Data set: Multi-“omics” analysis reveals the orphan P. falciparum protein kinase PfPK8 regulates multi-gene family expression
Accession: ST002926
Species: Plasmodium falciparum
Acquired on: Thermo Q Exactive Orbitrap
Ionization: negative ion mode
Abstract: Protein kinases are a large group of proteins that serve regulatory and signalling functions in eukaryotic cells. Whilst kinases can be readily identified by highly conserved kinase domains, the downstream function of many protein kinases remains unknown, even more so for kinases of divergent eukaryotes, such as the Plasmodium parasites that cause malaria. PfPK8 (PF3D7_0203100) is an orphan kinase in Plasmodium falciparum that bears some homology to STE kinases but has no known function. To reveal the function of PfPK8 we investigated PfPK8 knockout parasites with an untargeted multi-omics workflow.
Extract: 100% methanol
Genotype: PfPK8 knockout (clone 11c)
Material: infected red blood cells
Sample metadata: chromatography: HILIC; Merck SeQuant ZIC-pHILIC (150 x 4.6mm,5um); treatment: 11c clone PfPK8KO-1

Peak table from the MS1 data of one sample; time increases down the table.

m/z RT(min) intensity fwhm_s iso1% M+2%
1180.772 14.20 8.1e4 9 - -
605.155 14.20 5.8e4 10 - -
302.100 14.22 1.9e5 10 - -
400.032 14.22 1.8e5 11 - -
193.035 14.22 1.6e5 12 - -
344.032 14.22 1.0e5 12 - -
404.046 14.22 1.0e5 11 - -
131.091 14.22 9.5e4 21 - -
942.227 14.22 8.0e4 6 - -
758.415 14.22 6.7e4 3 - -
329.062 14.22 6.3e4 14 - -
99.045 14.22 5.5e4 10 - -
418.069 14.23 4.0e5 9 16 -
1085.273 14.23 2.5e5 10 55 -
299.074 14.23 1.1e5 7 - -
225.062 14.23 9.7e4 13 - -
508.122 14.23 9.7e4 8 - -
517.111 14.23 9.4e4 10 - -
95.014 14.23 8.6e4 8 - -
651.115 14.23 7.5e4 12 - -
323.056 14.23 6.7e4 8 - -
1250.302 14.23 6.6e4 5 - -
1135.216 14.23 5.9e4 6 - -
161.057 14.25 4.5e5 10 - -
110.985 14.25 4.5e5 10 - -
635.142 14.25 3.6e5 15 - -
391.136 14.25 1.9e5 9 - -
563.321 14.25 1.2e5 7 - -
796.227 14.25 7.7e4 8 - -
85.029 14.25 7.7e4 7 - -
242.187 14.25 7.3e4 13 - -
657.134 14.25 6.9e4 6 - -
414.038 14.25 6.6e4 8 - -
984.582 14.25 6.5e4 8 - -
196.054 14.25 6.5e4 5 - -
269.249 14.25 6.0e4 10 - -
125.025 14.25 5.9e4 5 - -
131.046 14.25 5.5e4 8 - -
274.105 14.27 1.6e5 12 - -
116.929 14.27 8.4e4 11 - -
583.099 14.27 6.1e4 5 - -
228.124 14.27 6.1e4 14 - -
713.475 14.27 5.5e4 9 - -
359.120 14.28 3.2e5 10 16 -
242.052 14.28 2.8e5 13 - -
468.130 14.28 2.6e5 10 - -
180.060 14.28 1.9e5 15 - -
149.046 14.28 1.7e5 12 - -
489.143 14.28 1.4e5 12 - -
428.179 14.28 1.2e5 12 - -
602.165 14.28 8.4e4 6 - -
831.233 14.28 7.5e4 6 - -
152.002 14.28 7.5e4 9 - -
741.501 14.28 6.9e4 4 - -
341.120 14.28 6.8e4 7 - -
158.082 14.28 5.4e4 12 - -
116.960 14.28 5.4e4 9 - -
277.033 14.28 5.3e4 7 - -
401.015 14.30 5.0e5 11 15 -
310.115 14.30 2.3e5 8 - -
943.219 14.30 1.5e5 9 48 -
258.039 14.30 1.4e5 10 - -
389.131 14.30 1.4e5 10 - -
250.093 14.30 1.2e5 8 - -
800.171 14.30 8.2e4 7 - -
213.017 14.30 5.9e4 8 - -
141.017 14.30 5.8e4 12 - -
298.115 14.31 4.0e5 9 15 -
174.041 14.31 3.4e5 11 - -
273.073 14.31 2.0e5 13 - -
348.092 14.31 1.8e5 9 - -
96.960 14.31 6.9e4 15 - -
487.306 14.33 1.7e5 18 31 37
166.023 14.33 1.3e5 43 - -
87.009 14.33 1.1e5 11 - -
165.040 14.33 7.5e4 10 - -
112.994 14.35 2.4e5 50 - -
563.180 14.35 1.6e5 12 - -
491.082 14.35 7.7e4 8 - -
640.141 14.36 1.1e5 9 - -
421.114 14.36 9.2e4 10 - -
810.159 14.36 8.7e4 14 - -
497.094 14.36 6.8e4 9 - -
211.145 14.36 5.7e4 11 - -
168.028 14.38 4.5e5 21 - -
314.136 14.38 3.5e5 13 18 -
475.112 14.38 2.6e5 13 - -
256.095 14.38 1.5e5 13 - -
620.164 14.38 7.0e4 7 - -
386.131 14.38 5.5e4 12 - -
183.971 14.39 8.9e4 19 - -
103.999 14.39 7.0e4 8 - -
597.388 14.39 6.8e4 20 - -
825.554 14.41 3.1e5 17 - -
245.971 14.41 1.8e5 14 - -
197.022 14.41 8.5e4 4 - -
632.174 14.41 7.7e4 6 - -
357.134 14.42 2.2e5 17 - -
370.235 14.42 1.8e5 9 - -
350.121 14.42 1.8e5 8 - -
128.045 14.42 1.2e5 16 - -
372.222 14.42 9.7e4 12 - -
572.184 14.42 8.3e4 8 - -
132.868 14.42 7.7e4 13 - -
325.184 14.42 7.3e4 18 - -
316.069 14.42 6.3e4 10 - -
476.165 14.44 2.4e5 12 - -
147.062 14.44 1.2e5 12 - -
744.557 14.44 1.1e5 17 - -
561.254 14.44 1.1e5 10 - -
134.866 14.44 1.0e5 7 - -
498.148 14.44 1.0e5 12 - -
405.080 14.44 7.7e4 6 - -
242.079 14.44 7.6e4 7 - -
329.112 14.46 4.3e5 18 8 -
112.977 14.46 2.6e5 11 - -
115.076 14.46 1.4e5 86 - -
863.571 14.46 1.1e5 6 - -
592.066 14.46 1.1e5 7 - -
343.126 14.46 1.0e5 11 - -
371.219 14.47 4.1e5 36 - -
571.238 14.47 1.9e5 13 - -
260.089 14.47 1.6e5 14 - -
247.066 14.47 1.3e5 12 - -
826.558 14.47 8.8e4 12 - -
169.098 14.47 8.7e4 12 - -
261.038 14.47 8.5e4 12 - -
331.057 14.49 4.4e5 14 - -
599.385 14.49 3.0e5 19 - -
570.084 14.49 2.7e5 11 21 -
217.083 14.49 2.5e5 12 - -
301.966 14.49 2.1e5 11 - -
337.064 14.49 2.0e5 15 - -
129.019 14.49 1.5e5 15 - -
244.023 14.49 1.3e5 6 - -
164.072 14.49 7.4e4 5 - -
824.551 14.50 5.7e5 17 - -
558.065 14.50 2.7e5 12 25 -
128.046 14.50 1.1e5 8 - -
184.002 14.50 1.1e5 18 - -
353.037 14.50 7.7e4 10 - -
576.160 14.50 6.9e4 9 - -
185.093 14.50 5.7e4 11 - -
288.084 14.52 2.7e5 10 - -
374.212 14.52 1.6e5 11 - -
554.180 14.52 9.8e4 8 - -
202.036 14.52 9.0e4 12 - -
457.170 14.52 8.9e4 10 - -
114.990 14.52 8.8e4 22 - -
441.042 14.52 8.0e4 10 - -
517.174 14.52 7.2e4 9 - -
671.132 14.52 7.0e4 5 - -
369.251 14.52 6.8e4 10 - -
484.116 14.52 5.8e4 8 - -
633.177 14.52 5.6e4 10 - -
375.116 14.54 1.9e5 9 - -
269.076 14.54 1.9e5 9 - -
416.130 14.54 1.8e5 11 - -
386.238 14.54 1.4e5 25 - -
495.195 14.54 1.3e5 8 - -
308.099 14.54 1.1e5 14 - -
300.049 14.54 9.2e4 9 - -
176.936 14.54 6.7e4 8 - -
355.200 14.54 6.1e4 4 - -
130.062 14.55 1.7e5 11 - -
311.169 14.55 8.6e4 26 - -
788.546 14.55 8.1e4 32 - -
475.084 14.55 5.9e4 6 - -
214.145 14.55 5.6e4 11 - -
632.173 14.55 5.6e4 9 - -
228.051 14.55 5.4e4 7 - -
146.069 14.57 3.2e5 4 - -
487.305 14.57 1.2e5 9 - -
249.099 14.57 9.3e4 12 - -
554.148 14.57 5.6e4 5 - -
474.185 14.57 5.4e4 15 - -
96.970 14.58 4.7e5 25 - -
318.060 14.58 4.2e5 8 - -
348.092 14.58 2.0e5 6 - -
453.103 14.58 1.5e5 7 - -
340.042 14.58 1.2e5 6 - -
247.121 14.58 1.1e5 12 - -
430.160 14.58 1.1e5 15 - -
100.986 14.58 1.0e5 12 - -
483.185 14.58 8.9e4 7 - -
429.059 14.58 8.3e4 7 - -
324.168 14.58 6.6e4 11 - -
213.078 14.58 6.1e4 10 - -
273.038 14.60 4.7e5 11 - -
112.994 14.60 2.5e5 14 - -
279.083 14.60 1.1e5 7 - -
278.981 14.60 8.3e4 8 - -
237.092 14.60 7.9e4 18 - -
323.098 14.60 7.6e4 4 - -
251.079 14.60 5.4e4 5 - -
301.066 14.62 5.8e5 7 - -
810.535 14.62 3.7e5 8 43 13
419.108 14.62 2.0e5 8 - -
317.039 14.62 6.9e4 7 - -
103.004 14.62 5.7e4 29 - -
